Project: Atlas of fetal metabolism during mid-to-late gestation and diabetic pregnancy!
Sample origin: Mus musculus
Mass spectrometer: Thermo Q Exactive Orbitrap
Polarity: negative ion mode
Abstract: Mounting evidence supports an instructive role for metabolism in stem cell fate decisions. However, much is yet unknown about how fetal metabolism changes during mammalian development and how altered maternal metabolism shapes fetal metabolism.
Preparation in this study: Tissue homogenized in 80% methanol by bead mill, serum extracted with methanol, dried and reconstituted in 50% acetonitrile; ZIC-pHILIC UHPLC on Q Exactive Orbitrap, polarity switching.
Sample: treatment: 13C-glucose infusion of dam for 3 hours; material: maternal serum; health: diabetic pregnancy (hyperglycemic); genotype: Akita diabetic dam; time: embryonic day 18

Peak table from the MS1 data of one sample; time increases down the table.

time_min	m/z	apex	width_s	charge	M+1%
16.03	330.879	4.1e4	31	-	-
16.03	426.854	4.0e4	28	-	-
16.03	160.948	3.2e4	196	-	-
16.03	417.974	2.6e4	28	-	-
16.03	382.864	2.2e4	28	-	-
16.03	483.945	2.0e4	24	-	-
16.09	416.840	1.2e5	17	-	-
16.09	456.833	5.9e4	17	-	-
16.09	436.843	5.1e4	17	-	-
16.09	522.804	4.1e4	14	-	-
16.09	474.831	3.7e4	21	-	-
16.09	434.854	3.6e4	17	-	-
16.09	406.869	3.4e4	14	-	-
16.09	540.817	3.0e4	17	-	-
16.09	628.767	3.0e4	14	-	-
16.09	500.822	2.3e4	14	-	-
16.09	210.079	2.0e4	17	-	-
16.15	373.883	9.5e4	17	-	-
16.15	417.860	6.6e4	13	-	-
16.15	384.874	6.4e4	13	-	-
16.15	505.832	6.3e4	13	-	-
16.15	366.884	6.0e4	20	-	-
16.15	538.818	5.2e4	17	-	-
16.15	320.901	4.4e4	14	-	-
16.15	620.781	4.3e4	13	-	-
16.15	485.836	4.0e4	13	-	-
16.15	611.796	3.3e4	13	-	-
16.15	432.857	2.9e4	14	-	-
16.15	640.776	2.7e4	14	-	-
16.15	588.788	2.5e4	14	-	-
16.20	182.955	9.1e4	94	-	-
16.20	558.814	4.8e4	13	-	-
16.20	184.952	3.2e4	196	-	-
16.25	791.736	2.0e5	26	-	-
16.25	877.703	1.5e5	23	-	-
16.25	860.041	1.2e5	23	-	-
16.25	100.980	1.1e5	13	-	-
16.25	183.030	1.1e5	13	-	-
16.25	813.731	7.9e4	23	-	-
16.25	739.757	7.0e4	20	-	-
16.25	855.721	5.8e4	20	-	-
16.25	115.038	4.5e4	386	-	-
16.25	124.039	2.7e4	373	-	-
16.31	844.718	1.5e5	20	-	-
16.31	983.667	9.5e4	26	-	-
16.31	160.963	6.6e4	80	-	-
16.31	185.026	3.8e4	65	-	-
16.37	897.701	1.6e5	26	-	-
16.37	124.000	1.5e5	13	-	-
16.37	789.400	1.4e5	20	-	-
16.37	760.749	9.8e4	26	-	-
16.37	780.756	5.9e4	30	-	-
16.37	292.907	5.3e4	23	-	-
16.37	754.413	5.0e4	13	-	-
16.37	648.115	4.4e4	13	-	-
16.42	101.011	5.0e5	40	-	-
16.42	771.740	2.8e5	26	-	-
16.42	200.956	2.4e5	36	-	-
16.42	167.012	2.2e5	30	-	-
16.42	166.934	2.0e5	30	-	-
16.42	141.021	1.8e5	33	-	-
16.42	185.033	1.6e5	30	-	-
16.42	696.774	1.5e5	30	-	-
16.42	754.079	1.4e5	26	-	-
16.42	683.436	1.4e5	26	-	-
16.42	184.941	1.3e5	23	-	-
16.42	732.089	1.3e5	23	-	-
16.42	767.411	1.3e5	26	-	-
16.42	838.053	1.2e5	20	-	-
16.42	168.971	1.1e5	26	-	-
16.42	873.376	1.0e5	23	-	-
16.42	950.683	9.4e4	26	-	-
16.42	224.915	7.5e4	23	-	-
16.42	313.058	6.6e4	17	-	-
16.42	772.241	6.3e4	23	-	-
16.48	228.837	4.9e5	23	-	-
16.48	632.789	4.9e5	30	-	-
16.48	685.770	4.6e5	30	-	-
16.48	229.021	4.6e5	26	-	-
16.48	453.848	4.5e5	17	-	-
16.48	188.931	4.2e5	26	-	-
16.48	100.987	3.4e5	33	-	-
16.48	294.957	3.3e5	23	-	-
16.48	100.974	3.3e5	26	-	-
16.48	654.785	3.2e5	30	-	-
16.48	738.753	3.1e5	30	-	-
16.48	166.978	2.9e5	20	-	-
16.48	908.702	2.7e5	26	-	-
16.48	526.825	2.7e5	20	-	-
16.48	228.956	2.7e5	26	-	-
16.48	164.977	2.6e5	26	-	-
16.48	100.980	2.5e5	40	-	-
16.48	122.948	2.5e5	23	-	-
16.48	389.876	2.4e5	20	-	-
16.48	334.961	2.3e5	23	-	-
16.48	100.971	2.3e5	26	-	-
16.48	250.939	2.2e5	26	-	-
16.48	400.952	2.2e5	26	-	-
16.48	295.035	2.1e5	23	-	-
16.48	206.980	2.0e5	26	-	-
16.48	802.737	1.9e5	26	-	-
16.48	400.839	1.9e5	20	-	-
16.48	140.994	1.9e5	30	-	-
16.48	256.926	1.9e5	26	-	-
16.48	166.948	1.8e5	26	-	-
16.48	184.993	1.7e5	33	-	-
16.48	334.729	1.7e5	20	-	-
16.48	310.934	1.7e5	26	-	-
16.48	100.970	1.7e5	30	-	-
16.48	601.803	1.7e5	26	-	-
16.48	150.961	1.6e5	30	-	-
16.48	163.013	1.6e5	26	-	-
16.48	401.076	1.6e5	20	-	-
16.48	335.055	1.5e5	17	-	-
16.48	207.027	1.5e5	26	-	-
16.48	376.905	1.5e5	17	-	-
16.48	131.966	1.3e5	26	-	-
16.48	294.842	1.3e5	20	-	-
16.48	707.766	1.2e5	30	-	-
16.48	643.794	1.2e5	26	-	-
16.48	580.309	1.2e5	23	-	-
16.48	321.913	1.2e5	23	-	-
16.48	749.758	1.2e5	26	-	-
16.48	144.993	1.2e5	30	-	-
16.48	334.921	1.1e5	17	-	-
16.48	296.918	1.1e5	17	-	-
16.48	438.863	1.1e5	20	-	-
16.48	568.830	1.1e5	13	-	-
16.48	666.277	1.0e5	26	-	-
16.48	537.830	1.0e5	23	-	-
16.48	560.313	9.9e4	23	-	-
16.48	312.974	9.9e4	20	-	-
16.48	248.996	8.9e4	23	-	-
16.48	99.041	8.9e4	36	-	-
16.48	315.400	8.3e4	13	-	-
16.48	83.724	7.6e4	17	-	-
16.48	100.217	7.5e4	13	-	-
16.48	199.954	7.0e4	17	-	-
16.48	272.970	6.4e4	17	-	-
16.48	312.764	5.9e4	20	-	-
16.54	293.919	5.0e5	20	-	-
16.54	147.961	4.8e5	26	-	-
16.54	295.404	3.9e5	20	-	-
16.54	652.786	3.7e5	17	-	-
16.54	359.890	3.7e5	20	-	-
16.54	182.987	3.5e5	20	-	-
16.54	590.812	3.5e5	17	-	-
16.54	204.969	3.1e5	26	-	-
16.54	270.941	2.8e5	26	-	-
16.54	303.908	2.7e5	17	-	-
16.54	449.859	2.5e5	17	-	-
16.54	124.000	2.4e5	23	-	-
16.54	399.882	2.3e5	17	-	-
16.54	266.928	2.2e5	30	-	-
16.54	190.953	2.2e5	26	-	-
16.54	81.989	1.8e5	33	-	-
16.54	134.971	1.7e5	23	-	-
16.54	400.650	1.7e5	17	-	-
16.54	270.978	1.7e5	23	-	-
16.54	383.887	1.6e5	30	-	-
16.54	758.750	1.6e5	13	-	-
16.54	205.006	1.5e5	17	-	-
16.54	183.024	1.4e5	26	-	-
16.54	202.951	1.4e5	20	-	-
16.54	332.899	1.3e5	23	-	-
16.54	165.013	1.3e5	26	-	-
16.54	84.989	1.3e5	30	-	-
16.54	163.993	1.2e5	23	-	-
16.54	489.851	1.2e5	17	-	-
16.54	372.891	1.2e5	26	-	-
16.54	362.890	1.2e5	17	-	-
16.54	205.965	1.1e5	13	-	-
16.54	416.897	1.1e5	17	-	-
16.54	613.295	1.0e5	30	-	-
16.54	91.637	9.2e4	20	-	-
16.54	143.990	8.7e4	36	-	-
16.54	73.726	8.4e4	23	-	-
16.54	139.992	8.3e4	16	-	-
16.54	271.937	8.1e4	17	-	-
16.54	686.274	6.1e4	26	-	-
16.54	115.000	5.1e4	30	-	-
16.59	122.961	5.2e5	30	-	-
16.59	188.963	4.4e5	16	-	-
16.59	183.982	4.3e5	23	-	-
16.59	122.962	3.6e5	26	-	-
16.59	122.970	3.5e5	33	-	-
16.59	228.964	3.2e5	16	-	-
16.59	166.931	3.1e5	16	-	-
16.59	100.994	3.1e5	16	-	-
16.59	620.780	2.8e5	13	-	-
16.59	140.959	2.1e5	20	-	-
16.59	462.866	1.9e5	23	-	-
16.59	122.960	1.9e5	20	-	-
16.59	100.990	1.3e5	43	-	-
16.59	180.959	1.3e5	23	-	-
16.59	122.958	1.3e5	30	-	-
16.59	182.896	1.2e5	74	-	-
16.59	143.031	1.1e5	43	-	-
16.59	290.931	9.9e4	20	-	-
16.59	158.943	8.6e4	23	-	-
